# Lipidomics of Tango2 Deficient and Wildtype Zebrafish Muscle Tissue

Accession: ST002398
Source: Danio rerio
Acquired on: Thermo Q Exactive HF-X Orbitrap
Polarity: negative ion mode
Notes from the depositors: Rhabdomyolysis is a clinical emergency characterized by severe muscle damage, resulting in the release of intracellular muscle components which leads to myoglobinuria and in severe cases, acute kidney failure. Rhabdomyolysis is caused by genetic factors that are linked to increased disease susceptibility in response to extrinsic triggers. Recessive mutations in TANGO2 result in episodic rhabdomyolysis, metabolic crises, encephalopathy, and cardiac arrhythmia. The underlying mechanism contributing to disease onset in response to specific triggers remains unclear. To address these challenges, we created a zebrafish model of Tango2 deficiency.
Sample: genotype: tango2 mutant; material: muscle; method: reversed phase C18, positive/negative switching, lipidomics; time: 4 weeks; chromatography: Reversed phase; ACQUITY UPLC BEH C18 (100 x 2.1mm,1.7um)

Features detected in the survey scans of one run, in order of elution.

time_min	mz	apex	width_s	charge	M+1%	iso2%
2.48	581.3226	4.2e5	12	-	-	-
2.48	1566.9772	3.2e5	16	-	-	-
2.50	381.3018	4.4e5	26	-	-	-
2.50	533.2902	3.9e5	19	-	-	-
2.50	969.6003	3.7e5	5	-	-	-
2.53	1083.6652	1.8e6	11	1	60	24
2.53	552.2749	7.9e5	12	-	-	-
2.53	554.3032	6.4e5	14	-	-	-
2.53	823.0750	5.0e5	19	-	-	-
2.53	616.2950	4.3e5	14	-	-	-
2.53	673.3967	4.0e5	16	-	-	-
2.53	367.2160	3.8e5	11	-	-	-
2.53	441.3230	3.6e5	18	-	-	-
2.55	995.6148	1.6e6	8	1	60	25
2.55	1019.6125	1.4e6	15	1	64	28
2.55	341.2700	6.8e5	19	-	-	-
2.55	632.3204	5.3e5	14	-	-	-
2.55	862.5249	3.1e5	20	-	-	-
2.55	1046.6323	2.7e5	14	-	-	-
2.55	861.0570	2.5e5	12	-	-	-
2.55	504.5132	2.2e5	7	-	-	-
2.57	438.2633	5.7e5	16	-	-	-
2.57	1007.2628	3.7e5	16	-	-	-
2.57	361.0095	2.6e5	15	-	-	-
2.57	599.0505	2.3e5	10	-	-	-
2.62	895.1366	2.8e5	36	-	-	-
2.64	571.2902	7.4e5	29	-	-	-
2.64	518.2897	4.8e5	16	-	-	-
2.64	520.2690	4.5e5	23	-	-	-
2.64	601.1448	3.4e5	8	-	-	-
2.64	377.0862	2.4e5	12	-	-	-
2.66	307.1950	4.9e5	15	-	-	-
2.66	542.3004	2.3e5	10	-	-	-
2.69	340.2039	1.0e6	26	-	-	-
2.69	544.2689	6.3e5	25	-	-	-
2.71	570.2848	6.6e5	46	-	-	-
2.71	580.3431	4.6e5	18	-	-	-
2.71	456.3450	4.5e5	15	-	-	-
2.73	206.9726	3.7e5	60	-	-	-
2.73	461.2684	3.0e5	17	-	-	-
2.73	405.0158	2.1e5	19	-	-	-
2.76	492.3108	3.3e6	19	1	24	-
2.76	597.3064	3.0e6	23	1	33	9
2.76	267.2333	9.2e5	22	-	-	-
2.76	255.8224	2.9e5	11	-	-	-
2.76	325.2748	2.3e5	11	-	-	-
2.78	500.1202	2.2e6	17	1	32	73
2.78	538.0940	5.8e5	12	-	-	-
2.78	221.8424	3.7e5	17	-	-	-
2.78	257.8194	3.5e5	14	-	-	-
2.81	530.3265	2.8e6	18	1	29	-
2.81	219.8454	5.8e5	17	-	-	-
2.81	427.0905	4.9e5	17	-	-	-
2.81	837.0929	3.4e5	27	-	-	-
2.81	878.0808	2.8e5	29	-	-	-
2.83	554.3264	3.4e6	34	1	35	7
2.83	615.3512	1.9e6	33	-	-	-
2.83	362.2380	1.0e6	22	1	26	-
2.83	305.2492	7.9e5	17	-	-	-
2.83	536.0975	5.6e5	10	-	-	-
2.83	634.1254	4.2e5	6	-	-	-
2.83	1765.9582	3.6e5	34	-	-	-
2.83	465.9743	2.3e5	13	-	-	-
2.85	337.2063	1.1e6	25	1	23	-
2.85	640.3635	7.5e5	15	1	46	-
2.85	735.2985	6.8e5	11	1	42	-
2.85	429.0876	3.5e5	11	-	-	-
2.85	387.0248	3.4e5	29	-	-	-
2.85	395.2477	3.4e5	18	-	-	-
2.85	489.2782	3.4e5	33	-	-	-
2.87	329.2493	1.2e6	38	1	27	-
2.87	355.2858	2.7e5	27	-	-	-
2.90	476.1199	2.9e6	16	1	27	61
2.90	514.0938	6.0e5	12	-	-	-
2.90	218.9102	5.4e5	10	-	-	-
2.90	864.5442	3.9e5	18	-	-	-
2.90	481.0097	2.8e5	41	-	-	-
2.90	520.1778	2.2e5	12	-	-	-
2.90	599.0497	2.1e5	8	-	-	-
2.92	510.1488	3.9e5	17	-	-	-
2.92	485.2807	2.3e5	17	-	-	-
2.94	608.1422	4.6e5	14	-	-	-
2.94	405.0876	4.2e5	15	-	-	-
2.94	473.4728	3.1e5	10	-	-	-
2.94	440.9970	2.8e5	57	-	-	-
2.94	376.2529	2.5e5	7	-	-	-
2.96	502.2952	2.2e6	18	1	24	-
2.96	388.2537	2.0e6	15	1	23	-
2.96	464.2792	1.3e6	19	1	26	-
2.96	530.3034	7.0e5	23	-	-	-
2.96	837.0928	4.2e5	68	-	-	-
2.96	660.2175	3.1e5	22	-	-	-
2.99	403.0906	6.5e5	15	-	-	-
2.99	512.0966	6.1e5	14	-	-	-
2.99	469.2844	2.6e5	7	-	-	-
2.99	487.1520	2.4e5	14	-	-	-
2.99	365.2369	2.4e5	21	-	-	-
3.01	483.2741	6.9e5	22	-	-	-
3.01	479.1202	5.9e5	14	-	-	-
3.01	1021.6325	4.8e5	11	1	65	-
3.01	480.1143	4.4e5	16	-	-	-
3.01	488.1459	4.0e5	15	-	-	-
3.01	439.3437	3.2e5	34	-	-	-
3.03	863.5108	9.3e5	38	1	41	-
3.03	299.2593	5.4e5	48	-	-	-
3.03	1531.0017	4.1e5	15	1	71	-
3.03	493.3910	2.8e5	15	-	-	-
3.06	218.9048	1.5e6	30	-	-	-
3.06	616.3637	9.0e5	19	1	38	-
3.06	496.1775	8.9e5	20	-	-	-
3.06	556.3425	6.4e5	19	1	41	-
3.06	968.6212	4.1e5	9	-	-	-
3.06	921.1724	3.6e5	78	-	-	-
3.06	341.0032	2.8e5	54	-	-	-
3.08	339.2911	3.1e6	22	1	23	-
3.08	457.2520	1.4e6	16	-	-	-
3.08	486.1488	9.3e5	18	-	-	-
3.08	381.2324	8.5e5	23	-	-	-
3.08	458.2576	7.7e5	15	-	-	-
3.08	543.3408	5.7e5	16	-	-	-
3.08	413.3281	4.7e5	19	-	-	-
3.10	395.3175	1.1e6	26	1	32	-
3.10	481.2586	6.2e5	18	-	-	-
3.10	453.3594	4.9e5	36	-	-	-
3.10	242.0800	4.3e5	27	-	-	-
3.10	813.0731	2.7e5	17	-	-	-
3.12	379.3225	6.4e5	11	-	-	-
3.12	628.0440	5.4e5	56	-	-	-
3.12	888.0658	3.9e5	60	-	-	-
3.12	511.4014	3.9e5	28	-	-	-
3.12	592.2944	3.7e5	19	-	-	-
3.12	1051.6564	3.7e5	7	-	-	-
3.12	649.3975	2.4e5	9	-	-	-
3.15	1035.6660	1.8e6	16	1	60	27
3.15	1557.0154	1.2e6	9	1	80	40
3.15	1583.0312	1.1e6	11	1	85	49
3.15	435.2525	5.0e5	36	-	-	-
3.15	711.2718	4.7e5	21	-	-	-
3.15	523.4014	3.9e5	23	-	-	-
3.15	335.2594	3.6e5	20	-	-	-
3.15	535.3059	3.3e5	19	-	-	-
3.15	242.1761	2.5e5	13	-	-	-
3.15	324.9907	2.3e5	9	-	-	-
3.17	569.3565	8.8e5	16	-	-	-
3.17	397.3330	6.6e5	24	-	-	-
3.17	557.3223	6.1e5	22	-	-	-
3.17	609.0345	4.5e5	118	-	-	-
3.17	283.1106	4.2e5	13	-	-	-
3.17	439.3799	3.5e5	28	-	-	-
3.17	506.1240	2.9e5	11	-	-	-
3.17	436.0281	2.5e5	53	-	-	-
3.17	540.0378	2.3e5	12	-	-	-
3.19	635.3397	2.7e5	11	-	-	-
3.21	507.2736	7.9e5	19	-	-	-
3.21	301.6732	6.0e5	15	-	-	-
3.21	425.2586	5.1e5	26	-	-	-
3.21	437.3644	4.4e5	24	-	-	-
3.21	469.2851	3.4e5	13	-	-	-
3.21	423.3486	2.9e5	13	-	-	-
3.23	528.3106	7.9e5	19	-	-	-
3.23	1053.6563	3.6e5	13	-	-	-
3.23	1155.6831	3.1e5	7	-	-	-
3.23	651.2873	3.0e5	19	-	-	-
3.23	216.9892	2.8e5	57	-	-	-
3.23	375.1274	2.8e5	12	-	-	-
3.23	235.9260	2.2e5	9	-	-	-
3.26	556.3190	1.2e6	19	-	-	-
3.26	558.3169	3.7e5	12	-	-	-
3.28	532.3052	1.9e6	20	1	36	-
3.28	1609.0461	1.2e6	11	1	98	55
3.28	618.3104	7.4e5	19	-	-	-
3.28	634.3360	6.9e5	16	-	-	-
3.28	411.3486	4.9e5	30	-	-	-
3.28	651.2505	4.0e5	12	-	-	-
3.28	851.1072	3.6e5	100	-	-	-
3.28	566.5946	3.5e5	11	-	-	-
3.28	1077.6697	3.3e5	9	1	82	-
3.28	618.3625	3.3e5	13	-	-	-
3.28	506.5352	3.2e5	8	-	-	-
3.28	469.3909	2.3e5	13	-	-	-
3.30	218.9074	1.4e6	11	-	-	-
3.30	1094.7421	8.6e5	8	1	49	-
3.30	1520.9952	4.4e5	7	-	-	-
3.30	819.0808	4.3e5	50	-	-	-
3.30	846.0828	3.9e5	44	-	-	-
3.32	583.3390	7.0e5	13	-	-	-
3.32	566.1064	3.6e5	19	-	-	-
3.32	529.3113	3.1e5	11	-	-	-
3.32	544.3163	2.4e5	12	-	-	-
3.35	275.2023	1.6e6	16	1	24	-
3.35	973.6301	1.1e6	11	1	51	-
3.35	637.3082	8.7e5	11	1	29	-
3.35	698.2896	5.9e5	24	-	-	-
3.35	447.2759	5.6e5	13	-	-	-
3.35	427.3435	3.7e5	31	-	-	-
3.37	369.3020	1.9e6	21	1	25	-
3.37	546.1938	7.6e5	17	-	-	-
3.37	593.3673	4.7e5	16	-	-	-
3.37	437.2471	4.4e5	15	-	-	-
3.39	634.3753	6.0e5	22	-	-	-
